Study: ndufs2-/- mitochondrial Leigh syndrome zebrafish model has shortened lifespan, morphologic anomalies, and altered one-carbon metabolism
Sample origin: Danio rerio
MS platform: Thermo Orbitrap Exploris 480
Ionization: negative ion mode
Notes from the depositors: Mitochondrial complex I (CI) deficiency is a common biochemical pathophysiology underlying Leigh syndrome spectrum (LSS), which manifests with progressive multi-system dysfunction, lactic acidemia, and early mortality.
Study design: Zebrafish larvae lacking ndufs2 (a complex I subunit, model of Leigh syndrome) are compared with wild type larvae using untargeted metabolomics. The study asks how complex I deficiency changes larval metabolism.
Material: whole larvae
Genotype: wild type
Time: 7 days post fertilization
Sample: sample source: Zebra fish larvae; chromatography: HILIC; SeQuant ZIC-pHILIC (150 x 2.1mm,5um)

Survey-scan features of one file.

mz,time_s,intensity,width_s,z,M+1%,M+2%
185.011,585,3.7e5,14,-,-,-
1054.431,585,3.5e5,12,2,147,-
587.992,585,3.5e5,13,-,-,-
607.925,585,3.4e5,12,-,-,-
124.008,585,3.4e5,9,-,-,-
616.248,585,3.3e5,14,-,-,-
1065.919,585,3.2e5,7,-,-,-
466.003,585,3.2e5,16,-,-,-
393.905,585,2.9e5,10,-,-,-
880.604,585,2.3e5,11,1,79,-
254.221,585,2.3e5,16,-,-,-
546.943,585,2.1e5,16,-,-,-
1057.594,585,2.0e5,10,-,-,-
1067.918,585,1.8e5,14,-,-,-
294.974,585,1.6e5,10,-,-,-
161.009,585,1.5e5,31,-,-,-
339.327,585,1.4e5,17,-,-,-
114.020,585,1.2e5,141,-,-,-
539.451,586,5.5e5,16,2,52,-
800.936,586,3.2e5,14,2,105,-
547.438,586,3.1e5,16,-,-,-
135.945,586,2.3e5,34,-,-,-
1049.604,586,2.1e5,9,3,152,-
641.914,586,1.8e5,20,-,-,-
402.996,588,1.2e6,11,1,9,-
209.031,588,6.8e5,20,-,-,-
426.014,588,6.4e5,13,-,-,-
565.915,588,3.3e5,21,-,-,-
241.058,588,3.2e5,10,-,-,-
263.471,588,2.3e5,17,-,-,-
576.954,588,2.2e5,11,-,-,-
538.956,588,2.1e5,23,-,-,-
1072.909,588,1.9e5,16,-,-,-
203.030,588,1.7e5,16,-,-,-
509.945,588,1.5e5,17,-,-,-
305.571,589,7.6e5,7,2,27,-
103.004,589,4.0e5,13,-,-,-
338.067,589,3.8e5,10,-,-,-
635.014,589,3.3e5,7,2,49,-
343.995,589,2.8e5,34,-,-,-
587.939,589,2.7e5,10,-,-,-
834.035,589,2.3e5,11,2,106,-
792.951,589,1.8e5,9,-,-,-
663.892,589,1.7e5,9,-,-,-
283.029,589,1.2e5,20,-,-,-
117.020,591,1.8e6,13,1,7,-
146.046,591,6.1e5,13,-,-,-
87.009,591,5.2e5,62,-,-,-
190.036,591,3.6e5,10,-,-,-
259.013,591,3.1e5,9,-,-,-
225.008,591,2.0e5,23,-,-,-
157.037,591,1.4e5,11,-,-,-
255.229,591,1.2e5,16,-,-,-
569.552,592,2.1e6,9,2,41,-
291.084,592,1.7e6,36,-,-,-
823.051,592,7.0e5,10,2,59,-
125.025,592,3.6e5,14,-,-,-
834.043,592,2.6e5,7,2,94,-
406.093,592,2.3e5,13,-,-,-
169.015,592,2.2e5,95,-,-,-
159.067,592,1.8e5,123,-,-,-
1087.535,592,1.6e5,7,2,116,-
284.045,592,1.4e5,11,-,-,-
272.089,592,1.4e5,14,-,-,-
199.098,592,1.2e5,59,-,-,-
742.070,593,1.9e6,13,1,21,-
620.021,593,9.8e5,11,1,19,-
306.067,593,5.4e5,10,2,29,-
570.550,593,4.2e5,7,-,-,-
580.543,593,3.8e5,13,2,53,-
1118.142,593,3.6e5,10,1,38,-
824.051,593,2.8e5,7,-,-,-
633.116,593,2.4e5,9,-,-,-
588.531,593,2.1e5,11,-,-,-
875.629,593,2.0e5,6,-,-,-
1141.115,593,1.5e5,7,-,-,-
618.541,593,1.3e5,13,-,-,-
149.010,595,1.8e6,19,-,-,-
633.128,595,1.7e6,13,1,22,9
649.102,595,6.8e5,14,1,23,-
118.999,595,6.6e5,10,-,-,-
218.013,595,2.3e5,9,-,-,-
189.041,595,1.9e5,11,-,-,-
379.136,595,1.5e5,19,-,-,-
154.018,595,1.5e5,10,-,-,-
233.031,595,1.4e5,24,-,-,-
255.237,595,1.3e5,20,-,-,-
112.052,596,2.0e6,9,-,-,-
181.001,596,6.4e5,27,-,-,-
217.980,596,3.7e5,10,-,-,-
611.129,596,2.1e5,9,-,-,-
321.047,596,1.9e5,7,-,-,-
108.997,596,1.4e5,9,-,-,-
599.521,596,1.2e5,7,-,-,-
173.010,596,1.2e5,19,-,-,-
655.110,598,3.4e5,13,1,19,-
136.008,598,3.0e5,10,-,-,-
671.084,598,2.5e5,11,-,-,-
625.948,598,1.7e5,21,-,-,-
138.020,598,1.2e5,86,-,-,-
235.004,599,2.5e5,10,-,-,-
266.035,599,2.0e5,10,-,-,-
294.994,599,1.3e5,21,-,-,-
239.962,599,1.2e5,10,-,-,-
663.905,599,1.2e5,13,-,-,-
262.964,601,8.1e5,10,-,-,-
588.076,601,6.4e5,13,-,-,-
192.023,601,3.7e5,32,-,-,-
313.005,601,3.5e5,11,-,-,-
340.941,601,3.4e5,9,-,-,-
246.992,601,2.6e5,10,-,-,-
252.983,601,2.0e5,14,-,-,-
272.884,601,1.9e5,11,-,-,-
390.982,601,1.5e5,9,-,-,-
554.124,601,1.4e5,11,-,-,-
234.914,601,1.3e5,7,-,-,-
168.982,602,1.3e6,14,-,-,-
88.988,602,8.5e5,6,-,-,-
194.906,602,8.4e5,9,-,-,-
402.012,602,4.0e5,11,-,-,-
226.942,602,3.1e5,9,-,-,-
647.931,602,1.6e5,14,-,-,-
194.947,602,1.3e5,27,-,-,-
244.953,602,1.3e5,7,-,-,-
113.055,602,1.2e5,27,-,-,-
170.997,602,1.2e5,14,-,-,-
172.958,603,6.1e5,16,-,-,-
295.086,603,4.9e5,10,-,-,-
178.973,603,2.5e5,17,-,-,-
549.953,603,2.1e5,21,-,-,-
166.976,603,1.9e5,13,-,-,-
288.960,603,1.8e5,6,-,-,-
366.937,603,1.5e5,10,-,-,-
275.089,605,2.4e5,9,-,-,-
167.021,605,1.4e5,10,-,-,-
232.010,605,1.3e5,14,-,-,-
219.015,605,1.3e5,9,-,-,-
112.052,606,1.7e6,23,-,-,-
200.966,606,6.2e5,6,-,-,-
96.960,606,4.7e5,6,-,-,-
262.954,606,3.7e5,6,-,-,-
206.968,606,2.5e5,9,-,-,-
132.995,606,2.4e5,6,-,-,-
110.970,606,2.4e5,6,-,-,-
617.955,606,2.0e5,7,-,-,-
197.010,606,1.4e5,17,-,-,-
222.942,606,1.2e5,6,-,-,-
270.940,608,1.4e6,6,-,-,-
351.057,608,1.1e6,7,1,17,-
287.954,608,1.0e6,7,-,-,-
366.928,608,8.0e5,6,-,-,-
209.976,608,5.8e5,7,-,-,-
289.950,608,4.9e5,7,1,14,-
269.943,608,3.9e5,7,-,-,-
348.917,608,3.5e5,6,-,-,-
274.982,608,2.7e5,6,-,-,-
290.947,608,2.7e5,7,-,-,-
189.022,608,2.5e5,9,-,-,-
198.955,608,2.4e5,7,-,-,-
158.010,608,1.8e5,11,-,-,-
186.965,608,1.7e5,6,-,-,-
170.979,608,1.6e5,7,-,-,-
365.931,608,1.4e5,6,-,-,-
395.089,608,1.3e5,13,-,-,-
372.971,608,1.3e5,14,-,-,-
401.052,609,1.9e6,6,-,-,-
180.982,609,1.9e6,10,-,-,-
304.983,609,7.5e5,4,-,-,-
220.940,609,6.3e5,7,-,-,-
208.938,609,3.2e5,6,-,-,-
298.918,609,2.5e5,7,-,-,-
647.909,609,1.6e5,9,-,-,-
311.081,609,1.4e5,9,-,-,-
194.935,609,1.2e5,14,-,-,-
284.912,609,1.2e5,7,-,-,-
314.864,611,1.6e5,6,-,-,-
117.020,612,1.6e6,19,-,-,-
336.860,612,1.4e6,6,-,-,-
625.927,612,7.3e5,11,1,23,20
285.074,612,4.5e5,11,-,-,-
200.987,612,3.5e5,11,-,-,-
709.114,612,3.4e5,13,1,27,-
257.240,612,2.3e5,39,-,-,-
576.759,612,1.8e5,10,-,-,-
474.779,612,1.5e5,11,-,-,-
745.877,612,1.2e5,11,-,-,-
308.049,612,1.2e5,14,-,-,-
207.993,613,1.2e6,19,1,5,5
303.084,613,1.2e6,13,1,11,-
352.833,613,7.4e5,13,-,-,-
236.884,613,4.6e5,10,-,-,-
118.942,613,4.6e5,16,-,-,-
314.878,613,4.4e5,10,-,-,-
312.460,613,2.1e5,7,-,-,-
330.852,613,2.0e5,10,-,-,-
198.920,613,2.0e5,13,-,-,-
450.801,613,1.9e5,10,-,-,-
234.880,613,1.8e5,13,-,-,-
338.855,613,1.8e5,10,-,-,-
723.894,613,1.8e5,10,-,-,-
